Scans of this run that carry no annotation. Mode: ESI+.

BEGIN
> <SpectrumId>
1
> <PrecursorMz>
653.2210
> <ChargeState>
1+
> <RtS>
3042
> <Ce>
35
272.2404; 29
295.0882; 24
311.1857; 26
312.2183; 30
313.1516; 53
314.1538; 57
323.1292; 99
324.1401; 100
325.2178; 54
326.2884; 42
521.1541; 23
522.2439; 26
588.2249; 36
606.0596; 41
618.2586; 33
624.1734; 78
636.2974; 64
637.3775; 30
END

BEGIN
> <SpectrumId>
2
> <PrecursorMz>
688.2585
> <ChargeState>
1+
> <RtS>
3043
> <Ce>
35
297.0252; 24
311.0854; 28
403.0229; 28
440.2984; 19
483.3129; 14
499.3386; 19
510.4679; 14
559.4640; 42
560.1006; 65
560.7969; 14
565.5659; 16
623.0691; 17
628.5190; 15
644.4886; 17
645.2670; 56
656.0447; 17
670.3372; 42
671.3235; 100
END

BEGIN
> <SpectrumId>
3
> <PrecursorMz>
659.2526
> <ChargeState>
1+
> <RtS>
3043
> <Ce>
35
261.2431; 10
304.1201; 4
321.2789; 8
349.2696; 5
478.3781; 5
479.4304; 8
483.8168; 8
497.2567; 12
506.5910; 6
561.7870; 6
572.7435; 5
577.5825; 7
584.5211; 13
595.6702; 30
613.4938; 31
627.3884; 100
630.2175; 18
641.4124; 51
END

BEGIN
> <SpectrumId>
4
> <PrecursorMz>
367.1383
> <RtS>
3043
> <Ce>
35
205.0743; 100
END

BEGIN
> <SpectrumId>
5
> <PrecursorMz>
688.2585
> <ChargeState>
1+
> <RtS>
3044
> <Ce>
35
287.1640; 39
379.2009; 41
477.3352; 47
511.1097; 35
526.9439; 54
559.4968; 61
560.4219; 50
593.0426; 35
602.7126; 100
626.6649; 49
635.2967; 47
643.2044; 64
643.8271; 75
655.4485; 67
657.4191; 54
670.3846; 62
671.6733; 82
676.8114; 51
END

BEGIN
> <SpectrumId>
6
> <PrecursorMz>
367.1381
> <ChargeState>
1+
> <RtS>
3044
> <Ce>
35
205.0552; 100
END

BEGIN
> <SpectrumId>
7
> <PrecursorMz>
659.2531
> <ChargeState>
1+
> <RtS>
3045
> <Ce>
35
321.3167; 7
325.0636; 3
337.3299; 4
462.5234; 4
493.3226; 4
499.3917; 3
525.5350; 3
527.1706; 3
577.4961; 5
595.4883; 4
596.3894; 3
609.5073; 3
613.4580; 3
618.1188; 3
623.7388; 4
626.2905; 3
627.3844; 100
641.4365; 29
END

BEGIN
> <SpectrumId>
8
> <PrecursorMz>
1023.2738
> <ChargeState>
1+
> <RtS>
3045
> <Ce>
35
475.2032; 25
511.7421; 35
513.0818; 24
542.4999; 18
625.5337; 38
635.8824; 46
645.4100; 18
651.5157; 31
799.5919; 33
844.5500; 27
849.4386; 20
912.5592; 69
945.9138; 20
948.4916; 28
962.4132; 47
972.9795; 21
1005.3383; 100
1006.6039; 37
END

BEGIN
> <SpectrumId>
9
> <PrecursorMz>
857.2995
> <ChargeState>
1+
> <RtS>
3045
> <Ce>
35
311.1149; 15
339.3783; 24
469.2860; 21
483.2376; 16
487.4249; 13
501.3260; 45
503.2032; 16
519.3516; 20
675.1508; 15
677.0010; 16
681.5836; 13
727.4057; 18
804.9808; 13
809.2068; 18
812.5153; 16
827.2220; 21
838.4491; 25
839.2802; 100
END

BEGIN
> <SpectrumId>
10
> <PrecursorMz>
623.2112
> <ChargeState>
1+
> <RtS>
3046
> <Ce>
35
253.0618; 12
283.1620; 25
295.2078; 10
309.1976; 18
311.1641; 14
313.1154; 18
323.1117; 34
335.2227; 20
353.2648; 14
377.3359; 15
401.3087; 100
419.2102; 43
437.2692; 23
455.3197; 12
569.2253; 18
587.2957; 80
604.6351; 27
605.4036; 75
END

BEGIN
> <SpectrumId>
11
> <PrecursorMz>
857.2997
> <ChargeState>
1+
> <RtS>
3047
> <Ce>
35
321.1434; 28
323.2439; 19
339.1249; 43
469.3703; 17
483.2661; 17
487.4422; 15
488.9889; 14
501.3029; 58
519.4912; 20
597.3455; 14
694.3129; 12
695.6099; 15
727.3348; 13
808.3431; 13
812.4827; 19
827.4448; 13
838.4771; 67
839.4504; 100
END

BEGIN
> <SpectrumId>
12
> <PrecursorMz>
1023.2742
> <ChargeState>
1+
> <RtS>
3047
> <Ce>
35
441.1493; 27
476.1630; 40
519.4943; 25
536.6402; 23
542.3422; 23
629.6811; 33
763.5008; 25
790.9232; 82
873.4971; 71
877.4371; 30
914.9863; 33
930.2408; 56
942.4667; 60
947.0211; 26
976.3827; 27
980.3259; 51
981.2347; 100
997.4458; 39
END

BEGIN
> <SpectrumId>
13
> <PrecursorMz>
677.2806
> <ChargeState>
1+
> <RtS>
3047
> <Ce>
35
265.2700; 38
296.9784; 39
328.2162; 44
341.1357; 18
365.1970; 40
465.3973; 26
483.3525; 25
501.2877; 28
520.7727; 43
521.4125; 29
532.4440; 18
533.3459; 26
535.2344; 19
575.1835; 38
587.3757; 37
635.4822; 28
659.3174; 100
667.7812; 32
END

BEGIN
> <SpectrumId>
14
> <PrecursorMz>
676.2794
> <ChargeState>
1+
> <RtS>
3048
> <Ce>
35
280.0232; 20
326.1840; 33
336.3956; 29
349.3342; 100
382.1437; 23
410.3010; 34
436.1664; 38
464.4651; 47
482.4734; 20
529.3207; 25
532.1885; 40
536.1790; 25
553.4869; 21
600.6031; 20
644.3599; 83
646.6464; 28
658.5717; 77
662.2091; 28
END

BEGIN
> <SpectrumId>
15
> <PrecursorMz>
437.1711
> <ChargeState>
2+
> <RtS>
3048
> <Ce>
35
145.0338; 2
274.2634; 3
308.1847; 3
363.0944; 9
363.7595; 21
371.8217; 5
372.7462; 2
390.7476; 3
405.7230; 2
419.3350; 4
428.1953; 100
548.4794; 2
564.4024; 2
582.2637; 6
END

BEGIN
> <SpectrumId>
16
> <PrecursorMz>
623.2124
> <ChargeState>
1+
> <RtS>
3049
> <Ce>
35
253.1808; 14
283.1511; 20
309.1600; 18
311.1569; 16
313.1921; 28
321.1455; 12
323.1838; 18
333.2770; 12
335.1436; 23
377.1887; 12
401.2158; 100
419.3259; 40
437.1968; 17
455.2234; 15
569.2124; 16
587.2239; 70
604.6018; 14
605.2451; 86
END

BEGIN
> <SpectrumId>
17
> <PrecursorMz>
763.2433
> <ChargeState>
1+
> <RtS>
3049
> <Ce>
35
271.0476; 100
433.2051; 70
539.1899; 2
565.2512; 5
583.3383; 8
601.2908; 14
700.9109; 5
701.5683; 4
727.1894; 2
744.4793; 9
745.1459; 15
END

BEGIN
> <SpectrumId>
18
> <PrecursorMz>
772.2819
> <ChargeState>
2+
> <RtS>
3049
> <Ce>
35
341.4637; 23
348.3241; 21
371.6243; 20
415.1481; 29
445.2541; 22
497.4680; 25
589.3336; 44
682.0757; 31
683.9869; 46
698.6306; 52
708.9615; 38
725.6569; 98
726.3043; 56
736.6320; 25
741.4718; 27
754.5218; 100
871.3510; 23
872.9880; 22
END

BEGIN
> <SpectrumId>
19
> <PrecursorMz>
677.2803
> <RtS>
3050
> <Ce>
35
398.3784; 33
407.0014; 52
417.3849; 33
433.5192; 32
476.4937; 23
483.3606; 23
499.2761; 21
500.4090; 43
507.2465; 21
515.1650; 67
525.5544; 23
527.3111; 39
533.1859; 27
541.4791; 24
575.2664; 22
647.5678; 27
659.5400; 100
662.2136; 33
END

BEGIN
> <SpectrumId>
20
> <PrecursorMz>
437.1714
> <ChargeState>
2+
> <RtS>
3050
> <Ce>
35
145.0468; 3
274.0476; 3
308.2350; 3
362.8641; 3
363.7358; 27
372.6336; 4
390.7505; 4
405.7447; 3
419.3036; 4
428.2097; 100
548.2404; 3
582.2482; 7
END

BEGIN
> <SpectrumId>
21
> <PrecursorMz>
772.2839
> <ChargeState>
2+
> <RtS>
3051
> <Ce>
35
234.4324; 13
361.4821; 12
414.9062; 29
447.1536; 18
480.0713; 21
565.2057; 27
566.0371; 12
575.9505; 27
607.2390; 11
617.5710; 21
625.4636; 20
636.2702; 14
709.2123; 36
722.0132; 17
736.5706; 13
754.2814; 27
873.2380; 100
1365.3207; 24
END

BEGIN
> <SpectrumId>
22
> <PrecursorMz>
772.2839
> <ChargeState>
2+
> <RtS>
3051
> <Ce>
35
341.0745; 5
447.3662; 8
529.1733; 4
576.4319; 4
583.4486; 6
623.2538; 6
625.3842; 5
643.2519; 4
653.1654; 22
654.3185; 4
698.5523; 5
709.3150; 7
726.0042; 15
744.6829; 9
754.4154; 16
755.3732; 7
873.4305; 100
874.4235; 8
END

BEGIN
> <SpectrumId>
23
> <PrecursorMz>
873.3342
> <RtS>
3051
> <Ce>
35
419.3965; 14
453.3821; 16
548.4509; 6
566.3311; 16
579.3724; 7
582.4676; 9
597.2936; 35
615.2925; 41
651.3674; 5
708.4830; 9
725.4394; 5
726.3798; 65
743.8016; 30
744.4839; 100
811.4443; 11
837.3394; 5
854.6550; 6
855.4058; 54
END

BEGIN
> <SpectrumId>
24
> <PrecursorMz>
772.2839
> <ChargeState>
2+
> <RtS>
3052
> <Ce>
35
310.9323; 3
323.3064; 4
420.1161; 3
437.8652; 4
587.3687; 4
623.3677; 3
652.3849; 4
653.0779; 12
654.1464; 16
711.6306; 6
743.6002; 3
744.5910; 9
745.4666; 5
754.5175; 8
755.2986; 15
764.8010; 3
873.3592; 91
874.3402; 100
END

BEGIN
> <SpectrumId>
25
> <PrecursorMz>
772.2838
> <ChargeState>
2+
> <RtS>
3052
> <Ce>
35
323.1337; 5
365.2361; 7
398.5404; 6
437.3181; 14
518.6584; 5
524.2813; 11
559.7182; 7
576.5825; 5
625.2004; 7
652.7845; 7
709.1520; 13
726.1448; 14
737.4477; 5
754.3904; 19
755.3250; 16
855.2860; 7
873.3348; 100
874.5826; 15
END

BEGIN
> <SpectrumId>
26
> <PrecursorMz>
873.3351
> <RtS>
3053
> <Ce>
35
419.3686; 15
435.3979; 5
453.2683; 22
548.3720; 7
566.4799; 10
579.3566; 8
582.2725; 7
597.3721; 30
615.3283; 30
708.5278; 16
725.4362; 7
726.3933; 62
743.7364; 16
744.4522; 100
811.5244; 8
837.2648; 7
854.6151; 13
855.5015; 58
END

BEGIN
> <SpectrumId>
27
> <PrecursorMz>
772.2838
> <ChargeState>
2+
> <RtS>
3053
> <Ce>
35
311.1190; 4
313.1052; 6
323.1674; 4
325.4077; 4
326.1779; 4
623.1505; 7
624.3176; 8
643.6596; 3
653.2137; 26
654.2733; 10
710.4280; 4
723.3458; 3
743.2564; 3
744.6172; 8
754.8174; 5
855.5035; 3
873.3635; 81
874.3898; 100
END

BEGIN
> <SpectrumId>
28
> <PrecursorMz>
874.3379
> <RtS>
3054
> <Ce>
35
419.2839; 11
453.2428; 17
548.3221; 5
566.3356; 9
579.3339; 6
582.3315; 6
597.3074; 26
598.3718; 3
615.2657; 24
708.4542; 7
726.3500; 52
727.3184; 5
744.3167; 100
745.3737; 7
811.4885; 4
837.3773; 5
855.3561; 40
856.4600; 6
END

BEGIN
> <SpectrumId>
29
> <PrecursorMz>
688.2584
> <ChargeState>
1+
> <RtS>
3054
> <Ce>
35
323.3466; 43
415.3970; 59
418.2629; 48
482.3977; 38
501.3409; 32
502.4719; 38
508.1234; 31
524.7742; 35
526.4420; 34
529.2718; 39
547.0755; 34
555.3310; 37
573.5839; 28
652.2543; 28
672.3967; 100
673.0346; 30
681.0115; 48
681.8284; 56
END

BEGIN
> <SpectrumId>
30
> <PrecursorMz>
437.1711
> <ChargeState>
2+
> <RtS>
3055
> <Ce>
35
145.0682; 5
274.0803; 4
363.8242; 21
405.6930; 3
419.6171; 2
428.3445; 100
453.2023; 3
582.1859; 13
583.3383; 2
END

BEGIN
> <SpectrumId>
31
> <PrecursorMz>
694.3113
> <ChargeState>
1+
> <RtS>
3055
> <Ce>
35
316.2465; 21
325.3259; 11
365.1544; 13
377.3807; 12
421.2880; 22
437.3784; 11
494.3423; 23
499.3709; 12
516.3582; 100
548.3654; 10
565.4583; 11
650.4699; 31
659.4730; 12
663.4233; 9
664.3980; 15
675.3282; 14
676.3801; 75
677.4360; 29
END

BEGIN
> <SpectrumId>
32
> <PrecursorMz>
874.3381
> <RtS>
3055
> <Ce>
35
274.1613; 3
419.3047; 10
453.3094; 18
548.4101; 5
566.3676; 7
579.3356; 8
582.3025; 8
597.3276; 34
615.3028; 25
708.3987; 8
726.3717; 56
727.4792; 5
744.3684; 100
745.3864; 7
811.4448; 4
837.4516; 3
855.4300; 45
856.3875; 6
END

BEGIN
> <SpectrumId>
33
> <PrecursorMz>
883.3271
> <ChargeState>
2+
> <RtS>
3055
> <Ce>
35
355.1162; 7
483.2910; 4
501.1946; 4
582.1194; 5
597.2871; 6
600.3638; 4
615.2603; 12
726.4462; 9
744.3521; 100
827.2435; 4
842.7914; 4
844.6210; 20
845.3516; 6
851.7778; 4
855.4472; 35
856.6102; 4
857.5363; 5
867.5308; 6
END

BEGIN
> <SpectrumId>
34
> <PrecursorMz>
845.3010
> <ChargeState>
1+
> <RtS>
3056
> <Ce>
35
269.0172; 27
341.2051; 25
375.0308; 26
413.1141; 27
489.0236; 32
553.1790; 34
607.2686; 37
625.4644; 37
683.6260; 29
715.4938; 35
736.6777; 58
748.0190; 77
773.2375; 34
783.5987; 30
785.5859; 33
791.1893; 48
826.4227; 58
827.5888; 100
END

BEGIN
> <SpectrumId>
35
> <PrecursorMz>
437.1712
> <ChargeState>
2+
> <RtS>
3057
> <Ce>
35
145.0556; 6
274.1330; 5
363.8519; 21
390.9208; 2
405.9627; 4
428.3577; 100
582.2200; 13
583.3205; 3
END

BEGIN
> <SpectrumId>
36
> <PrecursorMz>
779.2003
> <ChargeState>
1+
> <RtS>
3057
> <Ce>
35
271.0714; 84
272.1964; 4
433.1655; 9
475.1697; 3
501.3245; 3
519.1741; 100
520.2462; 7
531.3066; 8
693.1565; 3
760.3050; 2
761.3252; 4
END

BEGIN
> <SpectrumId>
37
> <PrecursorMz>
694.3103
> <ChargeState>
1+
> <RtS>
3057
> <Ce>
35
237.1489; 11
316.2475; 17
325.3013; 10
365.2460; 14
377.4044; 16
383.3295; 18
421.4302; 18
472.4656; 9
494.3118; 30
516.4006; 100
521.3925; 13
548.4152; 13
565.4619; 10
632.4616; 21
650.5226; 26
675.5388; 18
676.4304; 83
677.4155; 21
END

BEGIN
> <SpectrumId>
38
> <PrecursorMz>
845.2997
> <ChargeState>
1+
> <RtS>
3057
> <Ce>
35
290.9897; 16
321.3866; 15
330.9623; 41
443.4888; 35
451.2043; 20
471.4066; 27
481.0757; 26
518.9883; 15
564.5443; 16
595.3264; 17
640.2250; 25
642.1458; 27
683.3408; 36
810.5490; 23
812.6545; 50
815.2463; 40
827.1370; 100
832.9334; 55
END

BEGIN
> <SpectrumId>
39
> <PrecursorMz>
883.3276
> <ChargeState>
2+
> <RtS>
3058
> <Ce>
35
272.1362; 31
355.3765; 23
503.3743; 27
552.8213; 30
610.3079; 36
661.0588; 25
725.4940; 25
742.3737; 48
744.2031; 58
819.0124; 24
838.3302; 26
843.4917; 24
846.9021; 83
864.4743; 56
865.3896; 100
871.0363; 41
872.2462; 35
1002.1099; 24
END

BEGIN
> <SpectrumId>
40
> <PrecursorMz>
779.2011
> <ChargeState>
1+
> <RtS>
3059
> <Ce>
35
271.0819; 95
272.0844; 3
313.1638; 2
433.1382; 11
475.1127; 4
501.3561; 2
519.1464; 100
520.3188; 7
531.2410; 7
693.2970; 3
761.3796; 3
END

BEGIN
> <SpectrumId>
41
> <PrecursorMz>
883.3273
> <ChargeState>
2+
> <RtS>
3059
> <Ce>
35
339.0406; 5
371.0821; 6
532.6589; 4
582.2673; 5
615.4724; 14
665.0303; 4
676.9581; 5
726.3466; 23
744.3671; 100
754.6492; 6
797.3488; 5
798.6658; 3
844.3394; 12
845.1844; 7
852.1218; 3
855.4158; 33
857.1428; 11
865.3261; 6
END

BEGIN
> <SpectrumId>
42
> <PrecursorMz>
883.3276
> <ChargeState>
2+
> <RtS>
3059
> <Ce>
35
272.1303; 40
272.9647; 33
388.2982; 41
398.3553; 56
545.5440; 49
589.7304; 50
699.5188; 36
705.6166; 56
726.4838; 46
744.4191; 68
790.5088; 49
818.5740; 60
827.5007; 57
837.8470; 76
864.3063; 75
865.1622; 44
866.1607; 100
1125.0441; 44
END

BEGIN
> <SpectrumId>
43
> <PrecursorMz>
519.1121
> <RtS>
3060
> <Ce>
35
271.0850; 100
433.1013; 4
END

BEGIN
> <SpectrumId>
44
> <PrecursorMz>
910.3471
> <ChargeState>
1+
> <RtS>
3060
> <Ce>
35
346.2353; 24
381.4323; 26
496.3789; 24
584.1095; 28
604.3223; 100
639.8073; 30
721.0013; 27
731.1544; 30
748.5757; 28
781.7717; 19
782.5304; 42
814.3693; 29
846.9084; 25
870.0007; 27
879.0408; 23
892.5999; 68
895.0532; 27
900.2375; 30
END

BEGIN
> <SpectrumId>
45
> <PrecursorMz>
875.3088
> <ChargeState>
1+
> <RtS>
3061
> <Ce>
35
453.3342; 19
454.3274; 23
580.3967; 9
583.2230; 11
597.3318; 12
598.2895; 35
599.3739; 13
615.2446; 9
616.3166; 25
726.3840; 11
727.3995; 71
728.4554; 25
744.4682; 29
745.3261; 100
746.3074; 29
838.5190; 7
856.4728; 62
857.5493; 25
END

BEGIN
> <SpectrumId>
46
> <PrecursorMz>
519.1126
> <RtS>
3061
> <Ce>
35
271.0649; 100
433.1513; 3
END

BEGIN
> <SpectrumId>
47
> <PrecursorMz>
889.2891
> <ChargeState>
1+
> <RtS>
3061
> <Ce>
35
491.3738; 31
551.5312; 27
553.5110; 22
566.3290; 18
582.1149; 20
613.3864; 73
663.2923; 24
727.5272; 18
741.5081; 19
742.2667; 100
758.7609; 38
760.4384; 54
783.1074; 18
816.5574; 18
828.5062; 27
840.7002; 24
870.3179; 32
871.3954; 48
END

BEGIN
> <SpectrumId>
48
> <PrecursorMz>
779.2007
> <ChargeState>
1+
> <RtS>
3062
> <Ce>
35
271.0827; 87
272.0780; 24
433.1428; 9
434.2224; 4
475.2430; 4
519.1307; 100
520.1641; 40
531.2614; 8
532.3284; 4
693.2131; 3
761.2789; 3
762.1846; 2
END

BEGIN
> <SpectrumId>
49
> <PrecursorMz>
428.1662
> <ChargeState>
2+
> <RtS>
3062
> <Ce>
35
130.0667; 5
144.9740; 10
178.9733; 9
274.4459; 11
290.5967; 9
308.1065; 13
312.1624; 8
326.2966; 6
354.8258; 39
363.7043; 100
390.7035; 37
405.6648; 5
419.3118; 30
453.3677; 6
548.3881; 23
582.2801; 29
597.4124; 7
726.3180; 5
END

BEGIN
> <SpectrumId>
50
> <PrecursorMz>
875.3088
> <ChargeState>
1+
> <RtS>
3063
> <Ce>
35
453.2558; 19
454.3371; 21
580.3477; 12
583.2999; 12
597.4214; 16
598.2867; 34
599.3596; 12
616.2692; 20
617.2671; 11
709.4354; 13
726.8179; 25
727.4647; 50
728.4086; 25
744.3835; 21
745.3593; 100
746.4229; 42
856.3690; 54
857.4047; 28
END

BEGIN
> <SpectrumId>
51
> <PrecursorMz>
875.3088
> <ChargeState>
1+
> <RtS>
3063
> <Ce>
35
275.2667; 7
455.3458; 18
581.3412; 13
583.6221; 8
584.3491; 5
598.4821; 7
599.3227; 22
616.6162; 12
617.3758; 19
710.4341; 8
727.4387; 11
728.3348; 68
729.4332; 14
745.2632; 13
746.2924; 100
747.3919; 16
857.4204; 71
858.4206; 14
END

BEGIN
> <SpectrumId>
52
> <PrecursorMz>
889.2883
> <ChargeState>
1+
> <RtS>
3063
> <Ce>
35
435.4192; 29
519.4241; 26
548.2731; 17
557.6536; 21
568.6235; 18
577.2510; 26
600.4376; 18
741.1791; 19
742.1255; 27
759.3310; 74
760.3469; 65
803.3201; 16
809.6164; 19
810.4388; 28
814.3004; 38
844.5137; 28
870.2807; 61
871.4069; 100
END

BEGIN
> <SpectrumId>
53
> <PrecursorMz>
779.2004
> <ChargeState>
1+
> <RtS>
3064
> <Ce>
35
271.1107; 92
272.0930; 15
433.1892; 10
434.2967; 2
475.2393; 4
501.1964; 3
519.2167; 100
520.1718; 28
531.1956; 7
532.2383; 2
693.3068; 5
761.2909; 2
END

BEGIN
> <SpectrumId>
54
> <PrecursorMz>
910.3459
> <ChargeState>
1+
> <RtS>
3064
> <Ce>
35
520.4189; 26
530.2276; 24
542.2443; 26
604.4688; 62
611.3633; 50
742.0175; 25
778.9977; 25
797.7177; 23
814.3173; 57
839.5616; 29
850.5565; 28
862.2309; 28
866.4991; 68
868.3237; 23
870.3300; 45
879.7020; 48
893.2520; 100
899.8542; 49
END

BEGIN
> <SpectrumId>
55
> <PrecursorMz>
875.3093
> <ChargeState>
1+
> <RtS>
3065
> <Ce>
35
421.3942; 8
453.2960; 7
454.2839; 14
455.2534; 22
584.3710; 12
599.3483; 42
617.3762; 33
710.4811; 10
727.4149; 13
728.4165; 64
729.4797; 12
744.4103; 7
745.6321; 32
746.3912; 100
747.3810; 17
839.3453; 8
857.3732; 68
858.4787; 22
END

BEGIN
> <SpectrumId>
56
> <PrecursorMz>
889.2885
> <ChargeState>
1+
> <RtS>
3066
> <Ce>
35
316.2150; 13
357.0176; 17
453.3585; 12
549.1482; 15
564.6251; 11
631.4235; 23
697.5467; 14
711.4394; 20
713.2166; 14
724.4375; 12
742.4056; 58
760.2747; 62
827.7909; 12
840.7388; 14
854.7982; 18
859.3433; 11
871.4540; 100
872.3919; 19
END

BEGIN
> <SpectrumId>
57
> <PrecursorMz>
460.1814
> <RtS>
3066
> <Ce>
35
167.1176; 5
177.9167; 5
191.1668; 6
195.0704; 81
219.0490; 100
231.0073; 5
237.1739; 12
261.1359; 67
285.1811; 9
303.1823; 46
386.8711; 4
389.2432; 12
406.9726; 83
424.3345; 5
425.1243; 18
442.9065; 22
450.5192; 5
451.3321; 4
END

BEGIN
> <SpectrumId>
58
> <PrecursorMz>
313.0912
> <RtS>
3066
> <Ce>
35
150.9896; 69
168.9800; 9
189.0904; 2
280.1768; 11
281.1478; 6
295.1135; 100
297.2643; 3
END

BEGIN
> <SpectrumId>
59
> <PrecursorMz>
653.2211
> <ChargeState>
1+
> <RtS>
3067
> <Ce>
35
271.1906; 21
272.0930; 18
291.2172; 17
295.1545; 42
311.1415; 42
313.1564; 55
323.1747; 100
325.2760; 44
341.1963; 16
365.2698; 15
401.2163; 25
419.3471; 13
520.2319; 13
587.2753; 17
605.2318; 21
617.3817; 13
623.1548; 53
635.2742; 18
END

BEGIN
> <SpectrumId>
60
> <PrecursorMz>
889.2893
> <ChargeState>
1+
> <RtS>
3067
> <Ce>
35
386.9055; 18
582.3254; 24
631.2866; 24
678.3337; 26
679.5705; 17
724.6141; 45
727.4233; 18
728.4891; 19
742.2641; 38
760.3987; 51
761.3475; 20
789.6119; 15
816.0847; 38
845.3538; 16
859.0641; 74
871.1606; 32
871.9104; 100
872.7268; 46
END

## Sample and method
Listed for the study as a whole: Petroselinum crispum, blank sample
Acquired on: LTQ-FT (Thermo Fisher Scientific)
Sample: tissue: root; cultivar: Paramount; organism: Petroselinum crispum
Data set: LC-MS analysis of parsley
